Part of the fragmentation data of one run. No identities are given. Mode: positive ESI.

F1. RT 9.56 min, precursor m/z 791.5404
216.142:100 217.143:25 791.543:18 788.587:12 789.509:10 218.135:8 560.498:7 789.585:7 311.256:6 259.203:5

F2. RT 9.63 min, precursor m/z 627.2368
627.234:100 567.210:40 625.376:12 568.215:10 285.011:8 625.223:8 569.207:8 539.200:8 465.348:7 540.180:7 314.283:7 495.191:6 481.187:6 254.105:6 299.061:6

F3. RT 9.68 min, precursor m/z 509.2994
509.301:100 471.799:7 492.478:5 251.162:5 161.135:5 179.142:5 119.091:4

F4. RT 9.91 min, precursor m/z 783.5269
393.297:100 413.264:32 394.301:23 414.274:13 395.306:9 783.528:7 653.388:6 149.092:5 679.394:5 130.100:5 304.227:5 307.226:4 497.319:4 781.505:4 347.221:4 685.303:4 781.430:4 105.068:3 313.279:3

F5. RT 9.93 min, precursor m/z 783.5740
393.299:100 413.266:41 394.301:21 414.269:9 301.143:3 395.303:3 415.272:2

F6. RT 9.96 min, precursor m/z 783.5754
393.299:100 413.267:48 394.301:23 414.270:10 301.141:5 395.304:3 415.272:2

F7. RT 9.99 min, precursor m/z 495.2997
495.300:100 414.273:44 413.266:30 270.315:10 318.798:10

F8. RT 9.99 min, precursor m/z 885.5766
495.300:100 494.567:56 496.302:38 413.266:37 495.570:14 497.303:11 414.269:10 885.564:8 270.206:5 496.575:5 610.313:5 493.390:4 498.400:4 513.304:4 415.268:4

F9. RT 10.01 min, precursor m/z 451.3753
413.268:100 451.374:29 414.272:16 431.267:4 189.013:3

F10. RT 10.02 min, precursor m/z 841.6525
413.266:100 451.377:50 414.270:27 452.381:19 301.143:15 453.382:7 415.270:7 313.279:5

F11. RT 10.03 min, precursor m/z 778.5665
313.271:100 393.296:55 309.243:34 467.372:34 778.558:18 285.240:16 314.273:16 439.341:15 229.140:14 413.266:14 548.484:13 547.477:13 565.486:12 569.328:12 301.089:9 109.102:9 325.239:9 415.161:8 468.376:8 373.190:8 239.238:7 629.427:7

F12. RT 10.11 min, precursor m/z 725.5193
337.105:100 725.519:22 313.274:18 578.417:10 338.111:9 413.262:9 109.027:8 243.151:8 722.639:7 723.530:7 341.271:7 469.283:7 470.269:6 577.409:6 596.434:6 707.505:5 563.464:5 414.262:5 595.414:5 265.150:5

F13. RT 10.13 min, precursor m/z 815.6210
413.264:100 427.281:49 815.621:45 333.242:26 517.276:18 414.270:17 301.143:16 428.278:13 117.069:9 259.205:8 637.472:7 334.246:7 543.289:7 635.470:7 359.252:6 518.280:6 813.204:6

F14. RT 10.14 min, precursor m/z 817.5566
413.267:100 427.281:82 414.271:33 428.284:26 815.623:24 301.135:15 815.561:10 333.247:9 159.116:9 359.259:9 429.227:9 426.196:8 517.279:7 495.289:7 430.244:6 543.291:6 772.425:6 518.272:6 229.142:6 168.067:5 544.309:5

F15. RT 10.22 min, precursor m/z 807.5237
413.268:100 414.269:51 807.529:29 679.404:25 569.330:21 415.275:20 301.140:13 497.310:12 680.407:12 315.108:12 790.508:11 721.453:9 313.276:9 316.113:8 523.338:8 805.589:8 611.391:8 707.440:7 681.407:7 804.563:7 498.314:7 343.140:7

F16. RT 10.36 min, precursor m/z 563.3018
563.300:100 142.939:15 535.272:13 435.251:9 208.207:8 462.245:8 262.250:7 548.473:6 434.246:6 536.289:6 561.291:5 461.233:5 447.221:5 534.266:5 548.540:5 523.278:4 489.253:4 561.373:4 448.255:4

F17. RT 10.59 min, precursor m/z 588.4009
588.401:100 546.390:30 547.396:22 548.396:17 358.252:8 515.347:7 586.513:7 393.242:6 259.207:6 311.256:5 516.349:5 586.447:4 149.134:3

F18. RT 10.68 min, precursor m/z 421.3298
421.329:100 149.024:64 150.027:12 127.150:8 359.205:7 133.102:5 293.177:5

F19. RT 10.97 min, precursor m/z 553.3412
497.279:100 498.283:31 550.478:17 499.284:16 441.218:11 260.238:10 532.474:9 494.461:8 254.282:7 312.284:6 442.222:5

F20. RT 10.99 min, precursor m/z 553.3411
497.279:100 498.283:22 550.477:15 336.287:9 499.290:9 254.283:9 551.639:9 441.212:8 494.442:8 442.213:6 553.333:5

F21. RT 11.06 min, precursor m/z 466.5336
466.535:100 464.209:11

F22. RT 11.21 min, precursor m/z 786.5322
124.087:100 123.091:11 125.085:11 664.457:5 495.269:4 663.446:4

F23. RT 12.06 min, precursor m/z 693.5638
693.565:100 623.390:6 690.501:5 691.461:4

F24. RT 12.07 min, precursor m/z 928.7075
309.279:100 928.707:43 310.283:43 233.188:11 277.216:9 165.088:7 353.297:7 309.332:6 924.541:6 925.652:4

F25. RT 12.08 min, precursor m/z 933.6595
933.660:100 309.277:22 930.714:12 929.710:8 310.283:6 234.190:5 518.231:4 931.691:4 928.709:3 532.243:3 605.263:3 233.194:3 277.214:3 147.082:2

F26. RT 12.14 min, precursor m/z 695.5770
695.582:100 693.571:11 259.122:6 451.340:5

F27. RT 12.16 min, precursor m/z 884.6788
309.278:100 884.678:38 310.281:29 277.211:16 751.529:12 233.188:8 752.533:5 147.080:5 278.216:4 123.112:4 311.280:4 234.191:4 593.276:3 549.238:3 207.139:2 309.374:2

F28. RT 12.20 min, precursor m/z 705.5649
705.565:100 156.074:6 703.631:5 370.291:4

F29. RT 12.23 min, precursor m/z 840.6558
309.280:100 840.654:56 310.281:28 233.189:13 277.217:12 121.063:6 777.551:6 137.130:4 165.088:4 311.287:3 259.212:3

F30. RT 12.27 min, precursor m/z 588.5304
588.531:100 586.514:8 574.561:7

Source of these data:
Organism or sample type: Cyanobacteria
MS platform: maXis
Project: Cyanobacteria Plate 32 33 34
Keywords: cyanobacterial extracts
